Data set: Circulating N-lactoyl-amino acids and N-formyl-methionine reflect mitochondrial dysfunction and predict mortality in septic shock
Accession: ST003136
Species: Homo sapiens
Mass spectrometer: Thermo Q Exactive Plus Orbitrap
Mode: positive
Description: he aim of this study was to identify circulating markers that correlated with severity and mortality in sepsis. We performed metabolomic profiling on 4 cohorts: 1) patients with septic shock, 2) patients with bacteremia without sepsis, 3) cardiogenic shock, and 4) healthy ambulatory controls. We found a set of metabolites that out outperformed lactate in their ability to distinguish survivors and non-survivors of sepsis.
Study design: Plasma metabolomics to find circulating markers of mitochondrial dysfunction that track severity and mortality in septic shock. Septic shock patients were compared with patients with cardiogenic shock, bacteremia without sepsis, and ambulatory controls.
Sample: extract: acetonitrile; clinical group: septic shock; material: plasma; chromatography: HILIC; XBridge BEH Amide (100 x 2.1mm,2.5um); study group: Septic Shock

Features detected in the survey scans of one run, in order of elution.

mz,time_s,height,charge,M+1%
350.049,299,1.7e5,-,-
202.541,300,6.8e5,-,-
205.724,300,6.5e5,-,-
372.250,300,3.8e5,-,-
232.129,300,2.6e5,-,-
169.986,301,1.5e6,-,-
230.152,301,1.4e6,-,-
117.068,301,1.3e6,-,-
160.034,301,9.1e5,-,-
246.094,301,7.7e5,-,-
168.063,301,4.3e5,-,-
254.111,301,4.2e5,-,-
196.023,301,4.2e5,-,-
564.286,301,4.0e5,-,-
255.095,302,1.4e6,-,-
162.113,302,1.1e6,-,-
140.068,302,1.1e6,-,-
231.134,302,7.9e5,-,-
433.237,302,7.4e5,-,-
204.158,302,6.0e5,-,-
503.114,302,5.4e5,1,26
316.137,302,5.2e5,-,-
307.065,302,5.2e5,-,-
95.060,302,5.2e5,-,-
236.064,302,4.0e5,-,-
160.037,302,3.9e5,-,-
227.043,302,3.0e5,-,-
204.144,302,2.9e5,-,-
188.176,302,2.9e5,-,-
374.035,302,2.8e5,-,-
430.161,302,2.4e5,-,-
149.023,302,2.2e5,-,-
418.025,302,1.3e5,-,-
71.069,304,1.6e6,-,-
189.087,304,9.8e5,-,-
227.064,304,9.6e5,-,-
214.082,304,9.2e5,-,-
304.150,304,9.2e5,-,-
413.124,304,6.8e5,-,-
157.097,304,6.6e5,-,-
175.108,304,5.4e5,-,-
224.113,304,5.2e5,-,-
116.755,304,4.4e5,-,-
115.392,304,4.0e5,-,-
286.101,304,3.9e5,-,-
395.156,304,3.6e5,-,-
390.105,304,3.6e5,-,-
159.096,304,3.4e5,-,-
359.124,304,3.2e5,-,-
157.108,304,2.9e5,-,-
172.133,304,2.6e5,-,-
98.060,304,2.3e5,-,-
142.086,304,2.2e5,-,-
136.037,304,2.2e5,-,-
261.082,304,1.5e5,-,-
131.083,304,1.4e5,-,-
150.000,304,1.3e5,-,-
95.049,304,1.3e5,-,-
173.092,305,1.2e6,-,-
230.114,305,8.7e5,-,-
177.087,305,8.6e5,-,-
397.122,305,8.0e5,-,-
160.108,305,8.0e5,-,-
187.072,305,6.6e5,-,-
221.063,305,5.5e5,-,-
294.155,305,5.3e5,-,-
242.114,305,4.6e5,-,-
288.084,305,4.0e5,-,-
645.349,305,2.9e5,-,-
329.207,305,2.3e5,-,-
221.042,305,2.3e5,-,-
98.035,305,2.1e5,-,-
141.041,305,1.7e5,-,-
136.043,305,1.7e5,-,-
172.060,305,1.7e5,-,-
403.142,305,1.6e5,-,-
396.043,305,1.2e5,-,-
165.055,306,1.2e6,1,12
391.102,306,1.2e6,1,14
136.076,306,1.1e6,-,-
130.050,306,8.8e5,-,-
567.278,306,7.4e5,-,-
118.123,306,6.0e5,-,-
418.132,306,4.3e5,-,-
123.044,306,3.5e5,-,-
216.000,306,2.6e5,-,-
290.135,306,2.2e5,-,-
196.082,306,2.1e5,-,-
266.102,306,2.0e5,-,-
115.391,306,2.0e5,-,-
158.081,306,2.0e5,-,-
305.186,306,1.9e5,-,-
300.175,306,1.9e5,-,-
213.027,306,1.5e5,-,-
103.050,306,1.4e5,-,-
167.088,306,1.3e5,-,-
217.118,306,1.1e5,-,-
280.104,307,1.0e6,-,-
194.048,307,9.8e5,-,-
233.113,307,6.9e5,-,-
